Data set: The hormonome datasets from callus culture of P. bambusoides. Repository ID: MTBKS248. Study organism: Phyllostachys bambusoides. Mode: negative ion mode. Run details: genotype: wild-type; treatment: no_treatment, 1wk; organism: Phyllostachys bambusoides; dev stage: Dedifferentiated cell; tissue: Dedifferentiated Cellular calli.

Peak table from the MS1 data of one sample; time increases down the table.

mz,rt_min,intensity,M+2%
331.204,17.17,2.0e3,-
333.111,17.21,1.6e3,-
330.984,17.21,2.1e3,-
333.156,17.23,6.2e3,-
333.120,17.23,3.2e3,-
331.167,17.25,3.1e3,-
331.119,17.27,9.5e4,-
333.147,17.28,3.5e3,-
331.249,17.28,4.4e4,-
333.229,17.35,2.4e3,-
333.023,17.36,2.2e3,-
331.219,17.38,8.8e3,-
331.167,17.38,3.0e3,-
331.278,17.38,2.1e3,-
333.099,17.39,1.0e3,-
333.147,17.40,2.4e3,-
333.229,17.46,2.4e3,-
333.031,17.48,7.9e3,-
333.219,17.48,1.4e3,-
331.214,17.49,4.9e4,-
333.245,17.51,2.8e4,-
331.240,17.52,3.6e6,-
333.192,17.57,4.6e4,-
331.203,17.61,1.5e3,-
333.147,17.61,2.4e3,-
331.120,17.61,3.1e3,-
330.984,17.61,2.1e3,-
331.192,17.62,6.1e3,-
331.240,17.70,2.2e6,-
333.245,17.71,1.7e4,-
333.120,17.74,3.7e3,-
331.192,17.75,2.0e3,-
330.984,17.79,1.7e3,-
331.104,17.80,6.3e3,-
331.131,17.80,2.1e3,-
331.204,17.80,2.0e3,-
333.208,17.81,1.5e3,-
331.192,17.81,1.7e3,-
333.111,17.82,1.5e3,-
333.031,17.84,2.1e3,-
333.245,17.85,6.5e3,-
331.240,17.86,8.6e5,-
333.182,17.91,2.8e3,-
331.177,17.92,8.5e4,-
333.110,17.92,2.0e3,-
333.022,17.93,1.9e3,-
333.219,17.94,2.3e3,-
331.070,17.96,4.1e3,-
331.204,17.97,1.9e3,-
331.192,18.01,2.1e3,-
331.167,18.01,1.6e3,-
333.168,18.02,2.7e6,-
331.249,18.04,2.6e4,-
333.119,18.10,3.0e3,-
330.984,18.12,2.1e3,-
333.284,18.15,2.7e3,-
331.000,18.15,1.4e4,-
333.022,18.18,1.9e3,-
331.249,18.20,6.2e4,-
333.255,18.20,2.2e3,-
333.075,18.26,3.8e3,-
333.049,18.26,2.4e3,-
333.135,18.28,1.0e4,-
331.177,18.28,5.4e4,-
333.156,18.29,4.9e3,-
333.208,18.30,1.9e3,-
331.154,18.31,1.7e4,-
330.984,18.33,2.3e3,-
333.182,18.34,1.7e3,-
331.203,18.39,2.3e3,-
333.229,18.40,4.3e3,-
333.023,18.42,2.4e3,-
333.208,18.44,1.0e3,-
330.984,18.47,2.0e3,-
331.167,18.48,3.0e3,-
322.203,18.52,3.7e4,-
328.120,18.53,4.4e3,-
322.130,18.55,2.1e3,-
322.070,18.57,2.7e3,-
328.248,18.57,1.4e3,-
328.140,18.61,1.9e3,-
328.177,18.68,1.3e4,-
328.222,18.75,7.0e5,-
328.117,18.83,2.7e3,-
328.139,18.86,9.9e3,-
322.130,18.87,2.4e3,-
322.130,18.92,1.9e3,-
328.149,18.92,1.4e3,-
322.203,19.03,9.3e3,-
328.149,19.09,3.6e3,-
322.130,19.14,4.9e3,-
328.249,19.15,3.4e3,-
328.157,19.16,1.2e3,-
322.094,19.16,2.3e3,-
328.149,19.17,2.1e3,-
328.120,19.20,2.7e3,-
322.139,19.24,1.5e3,-
328.167,19.28,1.3e3,-
328.222,19.31,4.0e5,-
322.094,19.31,2.0e3,-
322.211,19.42,1.6e3,-
328.120,19.47,2.0e3,-
322.130,19.50,8.4e3,-
322.175,19.51,1.1e4,-
322.166,19.54,4.6e3,-
328.223,19.56,4.3e6,-
322.203,19.62,3.0e4,-
328.140,19.67,2.1e3,-
322.130,19.69,2.5e3,-
328.177,19.73,2.0e3,-
328.249,19.73,1.3e3,-
322.212,19.75,1.2e3,-
328.249,19.82,3.0e3,-
322.094,19.86,1.5e3,-
328.120,19.89,2.2e3,-
328.140,19.91,1.7e3,-
328.177,19.92,1.8e3,-
322.115,19.98,1.1e3,-
322.211,19.99,6.4e3,-
328.149,20.06,3.4e3,-
322.136,20.06,2.5e4,-
322.094,20.16,8.4e2,-
322.166,20.18,2.2e3,-
322.187,20.21,2.3e3,-
328.177,20.23,1.8e3,-
328.177,20.31,1.4e3,-
322.166,20.39,1.7e3,-
322.094,20.43,1.2e3,-
